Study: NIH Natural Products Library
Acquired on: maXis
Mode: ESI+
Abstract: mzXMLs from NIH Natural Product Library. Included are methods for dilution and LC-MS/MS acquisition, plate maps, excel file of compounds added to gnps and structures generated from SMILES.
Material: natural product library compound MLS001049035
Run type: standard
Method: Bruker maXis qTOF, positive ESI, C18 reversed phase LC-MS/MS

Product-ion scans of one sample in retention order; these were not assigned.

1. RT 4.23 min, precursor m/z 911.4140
183.905;14|228.920;16|279.064;15|349.893;15|402.918;14|403.086;13
433.861;15|467.203;100|468.212;66|469.220;26

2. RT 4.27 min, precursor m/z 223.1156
100.076;84|101.080;17|102.091;16|127.929;9|128.108;100|145.133;11
202.068;10|203.074;14|204.081;11|215.066;12

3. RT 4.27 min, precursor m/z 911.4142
250.065;7|329.164;7|423.063;6|441.183;6|467.110;7|467.206;100
468.207;42|469.969;7|490.828;9|689.714;6

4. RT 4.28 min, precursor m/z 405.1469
155.015;75|173.931;88|191.125;100|229.080;96|238.888;58|268.092;56
319.173;60|339.231;60|390.208;54|402.271;65

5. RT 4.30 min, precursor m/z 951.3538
358.169;15|406.935;16|463.793;16|504.788;18|507.141;100|508.152;54
509.142;15|510.152;18|511.162;26|661.711;16

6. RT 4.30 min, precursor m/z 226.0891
100.077;100|101.079;38|104.086;20|128.108;86|129.109;38|145.926;20
202.071;22|204.075;28|205.097;30|217.090;27

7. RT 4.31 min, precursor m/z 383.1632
105.037;37|112.077;93|131.096;43|133.030;74|139.022;68|155.018;100
223.115;35|226.091;53|252.066;62|266.046;38

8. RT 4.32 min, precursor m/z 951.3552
358.187;17|391.455;18|398.122;17|434.462;16|507.149;100|508.146;31
509.150;41|510.145;35|766.103;14|835.140;17

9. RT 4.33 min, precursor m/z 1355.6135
190.045;11|403.085;15|423.325;10|467.208;100|468.213;23|469.210;11
485.195;14|1164.193;12|1180.446;13|1268.453;12

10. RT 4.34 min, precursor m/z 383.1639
112.074;56|120.014;51|130.086;46|133.029;89|155.020;82|167.073;45
186.049;52|226.089;100|227.134;47|242.064;53

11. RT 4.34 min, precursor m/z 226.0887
100.076;49|101.079;29|102.091;40|113.961;17|128.107;100|129.107;25
203.072;70|204.078;38|206.072;19|217.072;18

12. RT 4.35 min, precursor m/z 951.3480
135.002;9|378.100;9|505.129;16|507.144;100|508.144;50|509.145;34
510.131;11|510.156;19|582.057;9|622.931;9

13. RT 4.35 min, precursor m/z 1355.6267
100.077;10|217.908;12|356.422;14|403.085;13|423.030;10|467.204;100
467.297;12|468.204;44|469.216;23|470.080;11

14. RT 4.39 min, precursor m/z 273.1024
129.145;36|136.987;36|155.032;37|165.052;37|203.065;43|229.077;44
230.080;83|230.112;50|231.087;41|258.076;100

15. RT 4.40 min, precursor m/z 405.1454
111.082;14|116.012;16|152.068;17|204.930;16|248.084;13|250.969;14
265.034;15|273.098;15|291.137;17|405.147;100

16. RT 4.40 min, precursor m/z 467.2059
147.073;77|169.010;64|228.011;88|231.944;79|266.894;100|282.883;66
286.884;73|291.100;66|300.068;84|302.099;70

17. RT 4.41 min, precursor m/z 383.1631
112.070;33|119.063;22|120.043;22|128.080;18|130.090;50|155.018;100
184.881;20|223.113;23|226.091;49|273.121;21

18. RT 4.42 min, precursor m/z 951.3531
271.994;15|399.884;15|505.133;15|507.142;100|508.139;40|509.148;63
510.115;13|510.147;26|607.810;14|792.813;13

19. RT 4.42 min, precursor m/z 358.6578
128.109;23|145.141;18|223.116;54|224.119;18|230.080;15|242.095;18
273.103;100|274.096;22|291.115;68|319.112;25

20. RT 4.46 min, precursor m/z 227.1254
113.970;48|116.970;46|117.067;48|142.001;45|144.002;63|155.017;100
156.020;67|170.091;58|185.122;56|207.973;58

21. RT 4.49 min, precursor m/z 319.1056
129.902;21|159.922;20|203.014;19|210.047;21|229.075;20|230.087;33
257.069;21|273.105;100|274.106;34|291.106;32

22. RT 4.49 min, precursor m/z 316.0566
114.057;33|143.091;35|170.096;39|200.076;33|229.082;38|229.972;33
230.083;71|242.099;43|273.055;36|273.098;100

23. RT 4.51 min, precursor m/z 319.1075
107.050;47|161.998;40|177.920;34|195.873;34|214.239;38|230.078;87
231.093;36|234.147;38|243.090;33|273.110;100

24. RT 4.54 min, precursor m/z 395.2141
133.026;44|142.017;52|155.017;53|180.892;42|197.013;51|259.148;48
268.116;100|269.129;44|282.148;38|395.213;79

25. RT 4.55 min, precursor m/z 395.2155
141.012;16|155.016;13|222.109;18|227.126;18|248.733;16|251.080;19
257.929;15|268.118;100|269.119;15|395.215;28

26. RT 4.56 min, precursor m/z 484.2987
100.109;37|112.077;35|119.059;25|138.096;42|210.022;29|212.088;31
261.128;26|293.181;32|339.193;100|450.118;24

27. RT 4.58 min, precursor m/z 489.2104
157.025;12|174.052;46|288.171;19|310.155;100|311.158;19|338.154;16
355.174;73|356.161;39|357.167;15|489.212;30

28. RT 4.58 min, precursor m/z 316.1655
106.027;24|107.060;30|119.062;26|125.128;31|136.018;31|147.055;35
161.034;100|195.085;27|216.125;27|230.084;29

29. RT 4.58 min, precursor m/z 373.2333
100.039;84|100.114;31|142.089;22|163.033;21|182.120;100|195.085;26
200.874;22|228.119;64|261.055;22|274.145;21

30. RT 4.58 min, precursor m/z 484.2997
138.097;45|166.086;76|189.103;45|212.091;71|213.095;42|288.172;99
293.185;73|311.196;44|339.194;100|461.184;44

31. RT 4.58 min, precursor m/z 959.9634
174.052;13|300.107;13|310.150;41|338.159;19|355.175;14|357.157;18
489.215;100|490.217;89|491.212;29|511.197;16

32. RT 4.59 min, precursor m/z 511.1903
131.068;35|144.103;35|155.015;40|233.031;37|233.069;100|235.086;75
251.073;37|277.086;52|321.082;61|358.154;35

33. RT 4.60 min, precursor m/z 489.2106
157.025;17|163.126;14|174.052;33|299.102;21|310.154;100|311.156;20
355.175;61|356.165;46|357.164;15|489.211;39

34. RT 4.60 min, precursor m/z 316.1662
107.062;41|119.062;51|120.062;28|133.040;73|134.044;49|135.056;57
147.055;100|148.069;30|161.073;27|217.091;39

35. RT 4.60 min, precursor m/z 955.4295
157.025;7|310.155;22|311.156;10|338.149;11|339.149;6|355.177;10
356.163;9|489.213;100|490.216;36|491.215;10

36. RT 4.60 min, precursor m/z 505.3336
152.065;6|233.009;6|279.167;10|288.054;7|288.180;7|310.802;7
375.165;7|389.104;6|461.201;8|505.337;100

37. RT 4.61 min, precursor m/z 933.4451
135.058;8|147.062;11|191.120;8|217.100;19|218.109;8|260.176;17
288.172;100|289.178;21|316.169;63|317.168;18

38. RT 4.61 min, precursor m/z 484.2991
112.076;25|147.055;24|163.127;43|217.097;47|279.065;35|288.174;100
339.191;58|461.185;46|462.192;30|479.195;36

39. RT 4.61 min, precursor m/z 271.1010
135.060;28|147.055;100|148.064;65|162.022;36|163.127;49|172.996;29
204.087;31|214.027;32|218.001;58|232.033;36

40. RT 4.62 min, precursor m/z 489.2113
157.027;15|174.054;25|213.101;12|288.173;14|299.100;21|310.155;100
311.155;26|355.175;57|356.163;44|489.209;33

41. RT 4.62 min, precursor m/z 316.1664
119.062;44|133.040;100|135.055;34|147.056;57|161.035;21|163.123;65
173.077;28|179.044;22|180.055;24|217.098;41

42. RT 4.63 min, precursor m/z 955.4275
174.054;10|310.154;19|311.157;5|338.149;8|355.175;10|356.159;9
489.212;100|490.215;24|491.217;6

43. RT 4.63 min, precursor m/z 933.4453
147.056;6|163.123;8|191.120;10|217.097;23|260.177;10|288.172;100
289.175;16|316.167;67|317.169;13|489.208;4

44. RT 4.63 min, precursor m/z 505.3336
147.061;5|189.014;5|214.093;6|222.025;5|279.180;5|350.201;5
355.180;5|362.161;5|419.215;7|505.336;100

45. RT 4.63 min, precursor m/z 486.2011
147.056;25|157.026;27|174.052;28|217.098;25|257.092;19|288.169;25
310.152;99|355.176;100|356.162;42|461.189;25

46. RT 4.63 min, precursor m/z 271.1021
147.054;100|157.004;25|180.068;29|182.053;27|203.014;26|204.083;42
217.998;64|232.037;52|236.014;46|261.061;27

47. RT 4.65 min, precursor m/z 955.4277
174.054;13|310.152;30|311.161;5|338.149;11|355.173;14|356.161;7
489.211;100|490.215;28|491.216;6

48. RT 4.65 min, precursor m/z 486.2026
163.128;16|174.053;19|213.104;25|257.090;19|288.170;16|299.102;18
310.154;100|338.141;15|355.173;33|356.159;30

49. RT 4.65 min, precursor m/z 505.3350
217.990;10|261.057;10|271.092;12|277.072;10|280.172;9|308.043;10
310.160;9|337.766;9|446.184;11|505.334;100

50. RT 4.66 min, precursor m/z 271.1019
146.037;31|147.059;100|171.023;32|182.056;37|194.033;30|203.020;30
204.089;40|218.003;46|221.024;30|232.050;31

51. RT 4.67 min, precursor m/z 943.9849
107.962;43|323.064;40|416.071;38|451.159;39|470.884;37|545.179;37
601.042;37|718.884;39|941.486;46|943.998;100

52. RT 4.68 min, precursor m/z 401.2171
149.984;18|161.082;17|212.105;100|213.109;31|214.088;27|216.974;26
273.101;21|275.861;27|301.950;20|312.661;19

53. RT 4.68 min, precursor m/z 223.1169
102.094;63|116.936;71|126.976;100|134.940;49|152.950;52|156.969;48
160.076;66|160.159;29|172.114;69|207.027;66

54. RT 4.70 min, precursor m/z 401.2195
116.932;16|129.997;18|190.127;22|205.075;17|212.105;100|213.111;19
218.104;19|246.074;16|273.107;19|303.144;24

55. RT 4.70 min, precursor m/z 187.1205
117.060;4|118.064;10|128.050;14|133.052;5|143.073;6|146.060;100
156.081;6|157.088;5|161.084;13|172.111;5

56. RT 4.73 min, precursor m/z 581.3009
112.077;61|136.075;25|140.069;24|155.013;55|226.091;100|227.089;29
257.188;30|336.976;25|391.199;23|436.190;30

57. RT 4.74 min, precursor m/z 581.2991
102.070;12|112.076;19|114.046;11|155.018;55|226.090;100|227.092;19
228.077;11|257.185;26|328.221;15|436.200;14

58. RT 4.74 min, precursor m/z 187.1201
104.068;28|112.865;25|116.055;28|128.050;39|129.045;30|145.900;42
146.058;100|156.085;38|157.093;34|161.087;25

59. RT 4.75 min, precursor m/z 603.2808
223.104;19|293.106;18|333.177;19|350.208;19|390.844;18|402.925;26
476.178;100|477.186;27|497.046;17|603.281;63

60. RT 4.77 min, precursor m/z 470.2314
131.992;24|135.053;21|155.017;100|164.131;34|181.082;21|183.091;25
226.091;94|227.090;28|250.182;24|338.860;21

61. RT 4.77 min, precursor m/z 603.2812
179.964;57|215.102;75|233.082;100|295.086;59|345.894;74|352.264;62
365.238;72|405.074;64|453.046;85|557.258;67

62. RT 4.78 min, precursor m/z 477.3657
127.996;16|175.061;16|203.125;14|218.093;14|218.972;16|250.179;100
250.939;13|251.186;17|257.059;13|360.851;14

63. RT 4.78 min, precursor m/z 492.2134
200.952;43|250.178;35|265.105;34|308.224;40|340.349;35|342.243;34
349.285;46|365.119;100|449.203;42|492.214;67

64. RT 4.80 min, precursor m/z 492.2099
187.832;22|241.847;23|248.068;25|250.181;29|260.001;25|262.242;22
267.177;21|315.193;21|365.117;100|366.110;38

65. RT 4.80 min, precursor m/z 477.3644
106.010;9|107.087;12|145.067;9|179.037;13|250.179;100|274.098;11
277.139;9|319.195;9|466.120;9|475.343;11

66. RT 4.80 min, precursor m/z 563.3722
247.072;16|250.183;15|299.080;15|305.871;15|311.006;12|314.102;16
319.213;14|322.904;16|371.277;18|563.375;100

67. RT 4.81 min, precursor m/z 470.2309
113.900;15|133.037;13|142.961;17|155.017;68|226.091;100|227.102;21
228.092;23|250.169;15|250.174;13|296.014;14

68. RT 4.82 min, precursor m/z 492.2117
112.079;29|220.885;31|239.128;28|250.177;36|251.942;29|265.180;29
266.145;29|364.437;30|365.109;100|366.128;33

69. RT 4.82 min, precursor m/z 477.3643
171.113;11|250.180;100|251.187;29|251.244;13|273.102;12|284.160;9
331.117;9|335.079;10|372.963;12|406.165;11

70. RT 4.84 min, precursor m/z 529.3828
124.108;54|140.144;100|141.146;55|287.022;61|298.275;53|339.018;58
342.268;98|428.245;54|441.079;53|482.395;72

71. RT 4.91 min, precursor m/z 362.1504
230.082;29|242.086;29|246.897;40|256.884;36|258.068;66|272.102;36
273.109;100|274.109;72|292.109;30|344.135;35

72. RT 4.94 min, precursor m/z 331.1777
151.049;29|159.980;20|160.088;100|160.136;11|226.982;32|246.056;23
297.119;37|300.027;10|312.267;37

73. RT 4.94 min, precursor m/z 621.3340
112.074;70|139.021;50|233.037;46|246.988;46|257.188;75|346.921;47
357.845;48|358.191;45|368.256;100|505.254;46

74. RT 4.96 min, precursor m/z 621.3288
112.075;43|113.077;37|135.871;45|137.129;39|155.015;40|257.180;73
368.261;100|384.848;38|401.828;46|483.050;48

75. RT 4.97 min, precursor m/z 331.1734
160.038;33|160.086;100|174.977;43|194.907;29|203.102;48|218.872;37
228.071;43|264.095;30|271.154;22|297.110;34

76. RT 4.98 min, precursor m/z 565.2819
121.067;23|158.957;24|393.159;83|394.164;31|411.168;100|412.177;40
439.163;43|478.206;65|479.215;31|563.373;86

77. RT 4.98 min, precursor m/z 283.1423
97.966;44|100.079;62|102.090;45|121.066;59|128.105;100|182.865;43
188.782;56|230.086;60|260.906;50|273.104;45

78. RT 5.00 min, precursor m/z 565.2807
135.005;44|378.114;53|393.163;100|394.159;66|394.182;47|411.164;69
436.817;41|451.202;47|478.210;92|563.379;88

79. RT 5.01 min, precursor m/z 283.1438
121.024;41|121.070;51|128.108;100|145.139;46|195.989;43|212.918;32
236.219;33|243.090;53|267.141;29|272.092;46

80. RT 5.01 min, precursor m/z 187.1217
119.960;41|124.988;51|127.052;53|146.066;59|156.085;30|160.071;40
161.082;100|170.076;44|174.117;52|187.126;29

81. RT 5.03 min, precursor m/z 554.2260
127.026;16|190.080;15|301.152;100|302.164;21|329.128;17|362.991;16
427.126;22|478.446;16|548.219;16|554.227;62

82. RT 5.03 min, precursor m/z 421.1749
153.929;14|214.009;15|251.916;22|294.076;100|295.083;17|296.093;19
335.830;18|360.969;15|391.263;20|421.179;15

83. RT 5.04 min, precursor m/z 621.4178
138.110;9|196.065;9|205.903;9|254.193;9|355.177;9|533.215;9
547.254;9|578.208;15|618.326;8|621.416;100

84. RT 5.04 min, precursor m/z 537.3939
112.078;32|227.087;23|298.069;23|332.204;25|385.071;23|406.140;26
407.150;100|422.687;21|534.246;51|537.394;36

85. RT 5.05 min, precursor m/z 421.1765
157.011;14|206.938;17|249.079;16|253.857;22|294.079;100|295.081;39
296.077;29|312.971;14|337.185;16|421.181;23

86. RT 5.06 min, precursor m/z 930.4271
405.148;35|406.149;9|421.180;4|532.247;100|533.249;26|534.243;10

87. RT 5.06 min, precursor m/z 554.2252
257.025;13|286.043;14|301.151;100|302.151;17|408.132;15|427.128;15
429.160;13|450.158;17|541.715;14|554.230;87

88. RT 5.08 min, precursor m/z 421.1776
156.067;7|175.043;7|191.918;7|196.040;7|272.894;8|287.073;8
294.079;100|295.080;14|296.077;12|421.179;27

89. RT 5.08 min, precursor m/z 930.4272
279.162;5|405.145;40|406.149;12|407.146;5|532.246;100|533.249;32
534.248;8

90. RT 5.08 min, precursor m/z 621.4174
182.999;3|378.123;4|380.049;3|392.137;3|451.878;3|477.236;3
480.337;3|487.785;3|552.247;3|621.419;100

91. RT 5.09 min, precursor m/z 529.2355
112.075;8|155.013;5|248.076;4|257.188;6|279.169;10|404.167;4
405.147;100|406.151;20|443.161;6

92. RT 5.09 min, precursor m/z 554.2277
117.960;19|145.043;19|190.089;22|257.171;20|283.064;20|301.145;100
302.146;26|313.173;29|329.143;29|329.181;20

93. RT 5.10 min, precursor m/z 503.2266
170.052;21|279.113;23|309.063;22|313.120;39|314.124;21|383.654;23
392.148;22|428.479;23|443.167;40|503.227;100

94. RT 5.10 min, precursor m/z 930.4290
279.168;19|294.092;11|388.687;11|405.142;34|407.147;13|532.247;100
533.251;59|534.241;15|554.221;10|648.476;11

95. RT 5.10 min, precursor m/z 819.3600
211.770;19|270.931;17|294.073;53|295.081;27|352.178;18|406.188;20
421.177;100|422.177;50|423.172;55|427.158;19

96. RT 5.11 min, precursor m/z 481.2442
135.053;41|147.053;59|161.036;22|163.126;63|175.086;21|189.105;36
217.097;100|231.110;31|260.178;33|288.171;55

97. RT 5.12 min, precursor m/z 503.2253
189.935;53|191.081;89|235.153;58|256.078;54|308.110;54|313.119;100
332.120;60|368.158;53|443.209;55|503.225;87

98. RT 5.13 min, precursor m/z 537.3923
159.018;59|229.064;41|251.064;42|256.103;40|280.895;43|348.193;40
455.154;53|475.074;40|535.354;51|537.393;100

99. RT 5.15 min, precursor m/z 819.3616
170.086;15|294.079;55|296.078;16|318.726;15|421.089;15|421.181;100
422.185;34|423.187;29|504.449;15|633.969;16

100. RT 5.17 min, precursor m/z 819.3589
294.071;50|295.080;41|379.157;41|389.167;41|421.182;100|422.180;75
465.114;41|551.093;47|605.745;42|697.041;41

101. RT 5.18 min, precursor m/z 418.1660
95.084;46|107.074;35|146.856;46|158.098;35|278.791;63|285.157;51
294.074;100|294.130;50|295.086;40|359.058;38

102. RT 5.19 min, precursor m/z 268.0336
117.057;16|145.053;16|146.057;28|159.069;15|160.071;18|207.963;24
223.972;100|224.973;36|225.969;58|250.014;16

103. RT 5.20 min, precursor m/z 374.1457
162.016;15|180.079;15|211.020;17|230.076;16|238.940;18|258.080;19
273.101;100|291.118;43|331.134;15|334.879;14

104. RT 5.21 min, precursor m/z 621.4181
168.933;23|226.844;24|330.248;30|333.068;27|365.863;21|406.987;23
481.918;25|581.333;26|619.398;100|621.423;64

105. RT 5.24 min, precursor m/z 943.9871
133.985;100|360.028;71|428.822;65|613.747;74|640.777;81|641.034;66
725.710;71|769.650;81|772.812;74|778.094;63

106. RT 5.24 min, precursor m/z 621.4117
133.035;50|207.956;50|270.991;49|297.090;65|409.143;54|443.004;51
487.118;64|619.391;86|619.406;65|619.427;100

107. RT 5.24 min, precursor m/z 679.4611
136.006;19|167.918;21|259.135;22|310.136;27|325.154;20|356.863;23
378.987;23|428.052;20|511.222;22|679.462;100

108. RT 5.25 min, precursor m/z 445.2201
179.963;37|184.884;34|250.081;40|273.109;100|291.117;40|292.107;39
301.086;43|326.005;43|351.891;35|359.164;69

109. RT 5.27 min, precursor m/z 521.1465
112.079;8|203.986;8|272.068;100|273.072;10|273.286;6|274.073;7
290.082;16|349.060;7|397.111;10|434.201;8

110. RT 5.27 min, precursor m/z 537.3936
161.100;34|209.097;31|287.158;27|288.049;28|288.110;27|289.187;33
291.206;33|419.286;28|482.181;30|537.395;100

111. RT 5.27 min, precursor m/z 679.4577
176.035;7|179.965;14|290.938;7|351.033;9|365.887;7|370.155;8
376.149;9|543.505;7|648.342;8|679.464;100

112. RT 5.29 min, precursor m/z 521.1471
272.069;100|273.072;18|290.080;15

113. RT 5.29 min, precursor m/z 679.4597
231.211;3|298.894;3|331.220;3|367.014;3|487.289;4|546.217;3
599.093;3|608.276;3|628.448;3|679.461;100

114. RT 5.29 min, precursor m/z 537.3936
135.077;37|222.910;34|250.091;34|285.054;38|292.940;35|294.018;34
308.040;56|322.042;46|366.054;36|537.393;100

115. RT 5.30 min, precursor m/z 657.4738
115.080;46|127.059;55|144.928;61|215.170;43|250.094;60|274.946;45
409.178;74|410.189;100|413.291;42|577.142;54

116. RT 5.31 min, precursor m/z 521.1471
207.835;9|272.068;100|273.071;32|274.080;10|287.060;13|289.066;8
290.078;12|291.079;10|374.656;8|519.299;9

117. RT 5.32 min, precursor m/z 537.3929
119.079;20|182.069;22|185.946;21|245.016;20|307.188;23|371.204;20
406.169;25|463.163;24|498.063;26|537.396;100

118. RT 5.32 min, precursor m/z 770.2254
128.948;8|223.017;9|250.084;8|272.068;100|273.075;35|290.079;21
437.190;12|500.932;7|528.766;8|565.141;13
